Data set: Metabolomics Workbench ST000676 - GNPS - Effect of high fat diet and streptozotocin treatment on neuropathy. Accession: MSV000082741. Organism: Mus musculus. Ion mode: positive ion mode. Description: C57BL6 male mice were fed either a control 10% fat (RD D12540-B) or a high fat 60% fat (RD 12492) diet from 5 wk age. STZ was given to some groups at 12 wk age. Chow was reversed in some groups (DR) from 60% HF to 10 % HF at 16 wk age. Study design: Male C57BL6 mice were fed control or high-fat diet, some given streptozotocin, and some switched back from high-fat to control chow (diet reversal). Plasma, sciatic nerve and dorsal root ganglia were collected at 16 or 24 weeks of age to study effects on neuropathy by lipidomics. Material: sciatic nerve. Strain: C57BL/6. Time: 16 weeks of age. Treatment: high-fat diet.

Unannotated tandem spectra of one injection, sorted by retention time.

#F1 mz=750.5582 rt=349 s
- Big peaks [> 50 %]: 750.5583
- Mid-size peaks [10–50 %]: 184.0727, 578.5178, 692.5224
- Small peaks [≤ 10 %]: 443.2553, 577.5320, 609.5009

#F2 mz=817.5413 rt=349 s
- Big peaks [> 50 %]: 184.0726, 759.5602, 817.5381
- Mid-size peaks [10–50 %]: 219.1733, 470.2287, 526.2908, 628.5306, 632.3358, 637.5900, 688.3857, 730.5367, 799.6439
- Small peaks [≤ 10 %]: 179.1075, 235.1689, 364.1902, 582.3572, 619.5855, 628.5536, 655.6111, 744.4294, 744.4636, 800.5504

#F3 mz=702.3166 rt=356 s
- Big peaks [> 50 %]: 184.0737
- Mid-size peaks [10–50 %]: 505.4451, 576.4994
- Small peaks [≤ 10 %]: 155.0135, 185.0867, 282.2719, 313.2751, 419.2498

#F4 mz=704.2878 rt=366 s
- Big peaks [> 50 %]: 184.0735
- Mid-size peaks [10–50 %]: 185.0763

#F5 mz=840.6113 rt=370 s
- Big peaks [> 50 %]: 655.5584, 782.5625
- Small peaks [≤ 10 %]: 184.0728, 563.5364, 581.5460, 654.5495, 699.5251, 760.6263

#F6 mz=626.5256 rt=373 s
- Big peaks [> 50 %]: 609.5066, 626.5198
- Mid-size peaks [10–50 %]: 139.1094, 199.1381, 277.2094, 295.2296, 309.2428, 327.2502, 591.4952
- Small peaks [≤ 10 %]: 147.1152, 171.1271, 189.1254, 197.1508, 277.2329, 327.2745, 609.4651

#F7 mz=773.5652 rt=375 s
- Big peaks [> 50 %]: 385.2734, 386.2766, 388.2593, 632.5094
- Mid-size peaks [10–50 %]: 339.2885, 340.2914, 389.2638
- Small peaks [≤ 10 %]: 336.2908, 337.2913, 490.2922, 508.2854, 509.2872, 588.5394, 631.5033, 755.5199

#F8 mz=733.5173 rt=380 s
- Big peaks [> 50 %]: 184.0730
- Mid-size peaks [10–50 %]: 185.0759
- Small peaks [≤ 10 %]: 124.9999, 731.2172

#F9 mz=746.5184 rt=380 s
- Big peaks [> 50 %]: 603.5328
- Mid-size peaks [10–50 %]: 339.2891
- Small peaks [≤ 10 %]: 184.0718, 548.5430, 566.5495, 584.5574, 729.5388

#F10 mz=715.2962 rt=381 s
- Big peaks [> 50 %]: 574.4921, 575.4912
- Mid-size peaks [10–50 %]: 573.4951, 600.4801, 600.5032, 697.5746, 697.6007, 698.4733
- Small peaks [≤ 10 %]: 155.0077, 517.5195, 535.5271

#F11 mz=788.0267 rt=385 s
- Big peaks [> 50 %]: 603.5320
- Small peaks [≤ 10 %]: 184.0735

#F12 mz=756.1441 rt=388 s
- Big peaks [> 50 %]: 184.0721, 738.5836
- Mid-size peaks [10–50 %]: 572.4574, 576.5386, 594.5347, 731.6066, 738.5560
- Small peaks [≤ 10 %]: 185.0722, 262.2499, 558.5251, 594.5685, 614.5038, 694.5269, 696.4420, 696.4820, 697.4570, 738.6212, 738.6511, 753.5688, 753.6204, 754.1686, 754.5203

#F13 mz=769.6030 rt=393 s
- Big peaks [> 50 %]: 628.5275
- Mid-size peaks [10–50 %]: 626.5186, 627.5229
- Small peaks [≤ 10 %]: 184.0740, 340.2940, 341.2955

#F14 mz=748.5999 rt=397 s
- Big peaks [> 50 %]: 364.2601, 385.2722
- Mid-size peaks [10–50 %]: 508.2807, 607.5061
- Small peaks [≤ 10 %]: 184.0732, 266.2844, 279.2680, 438.2971, 730.5151, 746.1404

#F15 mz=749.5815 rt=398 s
- Big peaks [> 50 %]: 385.2734, 386.2772
- Mid-size peaks [10–50 %]: 364.2607, 365.2645, 608.5105
- Small peaks [≤ 10 %]: 266.2834, 279.2681, 508.2795, 509.2850, 607.5062, 731.5175, 747.1370

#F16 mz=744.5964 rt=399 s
- Big peaks [> 50 %]: 726.5850, 744.5905
- Mid-size peaks [10–50 %]: 264.2689, 546.5231, 564.5338, 603.5238
- Small peaks [≤ 10 %]: 534.5208, 548.5374, 582.5410

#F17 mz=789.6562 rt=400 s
- Big peaks [> 50 %]: 604.5338, 731.6035
- Mid-size peaks [10–50 %]: 184.0731
- Small peaks [≤ 10 %]: 603.5326, 605.5493

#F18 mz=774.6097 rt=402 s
- Big peaks [> 50 %]: 385.2727, 390.2760, 633.5227
- Mid-size peaks [10–50 %]: 339.2892, 508.2812
- Small peaks [≤ 10 %]: 184.0732, 292.2995, 305.2828, 464.3144, 756.5310, 772.0681

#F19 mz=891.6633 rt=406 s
- Big peaks [> 50 %]: 793.6726
- Mid-size peaks [10–50 %]: 631.6086, 811.6763
- Small peaks [≤ 10 %]: 264.2709, 265.2723, 588.5372, 613.6149, 630.6284, 760.5779, 873.6133

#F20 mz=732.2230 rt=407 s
- Big peaks [> 50 %]: 184.0725
- Mid-size peaks [10–50 %]: 713.5947
- Small peaks [≤ 10 %]: 185.0777, 264.2640, 265.2693, 266.2733, 550.5493, 551.5433, 590.5257, 714.5793, 714.6052

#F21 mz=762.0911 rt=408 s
- Big peaks [> 50 %]: 184.0727
- Mid-size peaks [10–50 %]: 185.0755
- Small peaks [≤ 10 %]: 86.0978, 125.0000, 759.1566

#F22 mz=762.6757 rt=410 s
- Big peaks [> 50 %]: 184.0728, 185.0754
- Mid-size peaks [10–50 %]: 186.0772, 760.1583
- Small peaks [≤ 10 %]: 124.9997

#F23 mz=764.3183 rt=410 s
- Big peaks [> 50 %]: 184.0730
- Mid-size peaks [10–50 %]: 185.0763, 186.0775
- Small peaks [≤ 10 %]: 125.0008, 187.0796, 579.5291, 623.5092, 760.5812, 762.5966

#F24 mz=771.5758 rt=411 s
- Big peaks [> 50 %]: 184.0721, 753.6000, 760.5801
- Mid-size peaks [10–50 %]: 573.5402, 591.5515, 630.5414, 723.4905
- Small peaks [≤ 10 %]: 185.0757, 262.2524, 263.2575, 572.5392, 590.5478, 599.4962, 609.5645, 628.5377, 629.5424, 761.5932

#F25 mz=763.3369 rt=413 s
- Big peaks [> 50 %]: 184.0729
- Mid-size peaks [10–50 %]: 185.0759, 186.0773
- Small peaks [≤ 10 %]: 124.9994, 761.1564

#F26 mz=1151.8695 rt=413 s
- Big peaks [> 50 %]: 760.5762, 782.5648, 1151.8582
- Mid-size peaks [10–50 %]: 761.5850, 783.5667
- Small peaks [≤ 10 %]: 184.0722, 577.5125, 599.4946, 599.5260, 723.4716, 723.4919, 724.4894

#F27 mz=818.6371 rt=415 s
- Big peaks [> 50 %]: 760.5834
- Mid-size peaks [10–50 %]: 184.0728, 633.5798, 677.5480

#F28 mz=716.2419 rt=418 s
- Big peaks [> 50 %]: 339.2869, 340.2921, 376.2658, 575.5151
- Mid-size peaks [10–50 %]: 184.0718, 325.2781, 326.2780, 341.2918, 377.2549, 390.2661, 391.2726, 574.5327, 575.4836, 601.5107, 621.2858
- Small peaks [≤ 10 %]: 292.2948, 325.2637, 338.2922, 391.2968, 392.2606, 463.3048, 698.5290

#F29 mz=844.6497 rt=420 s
- Big peaks [> 50 %]: 659.5964
- Mid-size peaks [10–50 %]: 786.6017

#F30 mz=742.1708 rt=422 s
- Big peaks [> 50 %]: 562.5578, 601.5293, 627.5339, 724.6010
- Mid-size peaks [10–50 %]: 264.2696, 278.2852, 341.2931, 544.5439, 546.5607, 601.5001, 603.5289, 627.5649, 724.5714, 724.6288
- Small peaks [≤ 10 %]: 184.0766, 269.2217, 725.4968

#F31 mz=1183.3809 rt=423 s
- Big peaks [> 50 %]: 1183.3768
- Mid-size peaks [10–50 %]: 1120.3495
- Small peaks [≤ 10 %]: 289.1497, 588.3174, 614.3247, 713.3961, 803.4024, 831.0276, 887.5887, 937.1072, 993.6517, 1014.5646, 1050.1890, 1087.3315, 1087.6663, 1120.6859, 1123.7198, 1139.3602, 1161.6323, 1173.2538, 1173.7527, 1177.7058

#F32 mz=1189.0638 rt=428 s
- Big peaks [> 50 %]: 1183.3812
- Mid-size peaks [10–50 %]: 1120.3533, 1120.6832, 1183.7150, 1189.0532
- Small peaks [≤ 10 %]: 289.1533, 588.3163, 713.4041, 770.4320, 993.6244, 1050.1879, 1087.3406, 1120.4094, 1120.7407, 1123.7257, 1139.3639, 1173.2522, 1173.2797, 1177.6691, 1177.7305, 1178.0686, 1183.7583

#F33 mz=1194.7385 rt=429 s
- Big peaks [> 50 %]: 1183.3806
- Mid-size peaks [10–50 %]: 937.1120, 1120.3470, 1183.7050, 1183.7461, 1189.0785
- Small peaks [≤ 10 %]: 402.2378, 619.2906, 729.2899, 731.4118, 785.3596, 826.4681, 887.5750, 897.4704, 993.6522, 1087.3363, 1139.3468, 1173.2450, 1177.6951, 1177.7300, 1183.0527, 1189.3690

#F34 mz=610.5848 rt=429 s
- Big peaks [> 50 %]: 610.5847
- Mid-size peaks [10–50 %]: 59.0627, 264.2663, 592.5653
- Small peaks [≤ 10 %]: 252.2679, 282.2733, 311.2538, 312.2610, 313.2664, 328.3246, 337.2719, 338.2784, 339.2793, 534.5212, 552.5323, 562.5608, 574.5140, 574.5515, 575.4901, 593.4982

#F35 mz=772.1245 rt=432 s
- Big peaks [> 50 %]: 754.6153
- Mid-size peaks [10–50 %]: 264.2677, 574.5543, 592.5638
- Small peaks [≤ 10 %]: 184.0730, 562.5537, 576.5645, 610.5730

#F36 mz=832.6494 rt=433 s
- Big peaks [> 50 %]: 774.5950, 832.6552
- Mid-size peaks [10–50 %]: 184.0731

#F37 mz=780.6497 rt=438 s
- Big peaks [> 50 %]: 390.3059, 391.3012, 639.5605
- Mid-size peaks [10–50 %]: 264.2679, 389.3026, 392.2794, 600.5643, 618.5760
- Small peaks [≤ 10 %]: 262.2491, 388.2860, 513.3143, 588.5710, 602.5814, 637.5491, 638.5572, 762.5728, 778.0898

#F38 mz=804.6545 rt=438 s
- Big peaks [> 50 %]: 746.5978
- Mid-size peaks [10–50 %]: 184.0718, 388.2570, 417.3337, 663.5682
- Small peaks [≤ 10 %]: 415.3182

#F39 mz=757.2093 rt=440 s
- Big peaks [> 50 %]: 576.5681, 738.6219, 739.6225
- Mid-size peaks [10–50 %]: 264.2681, 558.5597, 577.5757
- Small peaks [≤ 10 %]: 252.2671, 265.2725, 282.2809, 559.5656, 560.5760, 588.5378, 594.5801, 595.5790

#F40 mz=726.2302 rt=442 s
- Big peaks [> 50 %]: 339.2830, 339.2959
- Mid-size peaks [10–50 %]: 388.2625, 390.2797, 392.2916, 585.5217, 627.5458
- Small peaks [≤ 10 %]: 335.2737, 337.2692

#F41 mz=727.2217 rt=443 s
- Big peaks [> 50 %]: 339.2873
- Mid-size peaks [10–50 %]: 340.2773, 388.2644, 390.2817, 587.5338, 587.5523, 710.5443
- Small peaks [≤ 10 %]: 337.2790, 389.2630, 462.2787, 463.3019, 464.3095, 586.5337

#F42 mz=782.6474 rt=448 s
- Big peaks [> 50 %]: 764.6362, 782.6419
- Mid-size peaks [10–50 %]: 264.2682, 584.5738, 602.5846
- Small peaks [≤ 10 %]: 262.2531, 620.5952

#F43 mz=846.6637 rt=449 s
- Big peaks [> 50 %]: 661.6090, 788.6123
- Small peaks [≤ 10 %]: 184.0731

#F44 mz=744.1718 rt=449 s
- Big peaks [> 50 %]: 184.0734, 603.5223, 603.5471
- Mid-size peaks [10–50 %]: 340.2914, 341.3076, 602.5081, 602.5497, 725.6204
- Small peaks [≤ 10 %]: 605.5155, 629.5291

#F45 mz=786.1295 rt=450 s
- Big peaks [> 50 %]: 184.0732, 768.6306
- Mid-size peaks [10–50 %]: 588.5684, 606.5809
- Small peaks [≤ 10 %]: 264.2681, 605.5980, 624.5957, 767.6396

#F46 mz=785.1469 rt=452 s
- Big peaks [> 50 %]: 184.0720, 604.5967, 766.6434
- Mid-size peaks [10–50 %]: 262.2541, 263.2560, 603.5834, 622.6100, 623.6207, 767.6351
- Small peaks [≤ 10 %]: 264.2625, 586.5859, 602.5805, 605.5900, 605.6184

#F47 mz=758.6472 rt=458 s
- Big peaks [> 50 %]: 578.5853, 596.5945, 758.6411
- Small peaks [≤ 10 %]: 184.0728, 284.2926, 740.6333

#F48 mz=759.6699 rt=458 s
- Big peaks [> 50 %]: 184.0733, 597.5981
- Mid-size peaks [10–50 %]: 579.5882, 596.5938
- Small peaks [≤ 10 %]: 578.5858, 741.6246

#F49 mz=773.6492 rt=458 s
- Big peaks [> 50 %]: 773.6441
- Mid-size peaks [10–50 %]: 184.0735, 632.5665
- Small peaks [≤ 10 %]: 631.5604, 755.6385

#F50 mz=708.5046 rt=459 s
- Big peaks [> 50 %]: 708.5053
- Mid-size peaks [10–50 %]: 551.3230, 607.3871, 663.4493
- Small peaks [≤ 10 %]: 439.2023, 495.2698

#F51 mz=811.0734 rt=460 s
- Big peaks [> 50 %]: 630.6161, 648.6274
- Small peaks [≤ 10 %]: 284.2940, 612.6055, 649.6312, 792.6646

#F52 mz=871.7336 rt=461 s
- Big peaks [> 50 %]: 813.6800
- Mid-size peaks [10–50 %]: 184.0713, 686.6133, 871.7281

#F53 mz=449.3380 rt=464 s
- Big peaks [> 50 %]: 449.3343
- Mid-size peaks [10–50 %]: 59.0633
- Small peaks [≤ 10 %]: 432.3612

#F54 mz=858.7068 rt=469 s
- Big peaks [> 50 %]: 858.7010
- Mid-size peaks [10–50 %]: 673.6033, 673.6303
- Small peaks [≤ 10 %]: 59.0669, 184.0751, 620.5810, 661.5974, 679.6343, 782.6386

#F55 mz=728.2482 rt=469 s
- Big peaks [> 50 %]: 339.2896
- Mid-size peaks [10–50 %]: 390.2757, 587.5374
- Small peaks [≤ 10 %]: 265.2567, 292.3066, 305.2836, 337.2778, 462.3065, 710.5275

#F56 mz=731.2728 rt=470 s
- Big peaks [> 50 %]: 339.2890, 340.2926, 392.2920
- Mid-size peaks [10–50 %]: 393.2956, 589.5533, 590.5573
- Small peaks [≤ 10 %]: 294.3155, 307.2984, 308.3003, 462.2950, 463.3001, 713.5626

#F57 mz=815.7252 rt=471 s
- Big peaks [> 50 %]: 184.0729
- Mid-size peaks [10–50 %]: 185.0759, 186.0775, 797.6770
- Small peaks [≤ 10 %]: 124.9996, 653.6197, 813.0830

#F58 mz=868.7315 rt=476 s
- Big peaks [> 50 %]: 868.7281
- Mid-size peaks [10–50 %]: 630.6146, 792.6672
- Small peaks [≤ 10 %]: 59.0631, 264.2684, 612.6041, 648.6238, 810.6758, 865.9528

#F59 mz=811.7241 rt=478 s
- Big peaks [> 50 %]: 793.6702
- Mid-size peaks [10–50 %]: 264.2684, 613.6092, 631.6191
- Small peaks [≤ 10 %]: 265.2718, 612.6063, 630.6159, 649.6299

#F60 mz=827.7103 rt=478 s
- Big peaks [> 50 %]: 792.6623, 809.6667, 810.6766
- Mid-size peaks [10–50 %]: 184.0730, 629.6052, 630.6140, 647.6131
- Small peaks [≤ 10 %]: 262.2527, 263.2551, 264.2675, 612.6085, 628.5995, 631.6168, 646.6111, 648.6276

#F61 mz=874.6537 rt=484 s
- Big peaks [> 50 %]: 689.6422, 816.6473, 874.6622
- Small peaks [≤ 10 %]: 184.0733

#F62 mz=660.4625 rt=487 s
- Big peaks [> 50 %]: 262.2531, 642.5919, 642.6286
- Mid-size peaks [10–50 %]: 264.2715, 276.2657, 290.2758, 290.2826, 341.2993
- Small peaks [≤ 10 %]: 135.1220, 250.2537

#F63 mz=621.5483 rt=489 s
- Big peaks [> 50 %]: 341.3073, 603.5286, 603.5727, 621.5469
- Mid-size peaks [10–50 %]: 262.2472, 263.2570, 266.2763, 337.2779, 339.2896
- Small peaks [≤ 10 %]: 135.1113, 245.2299, 254.2686, 264.2748, 265.2706, 267.2830, 335.1813, 340.2872, 565.2549, 585.5662, 591.6064, 603.6278
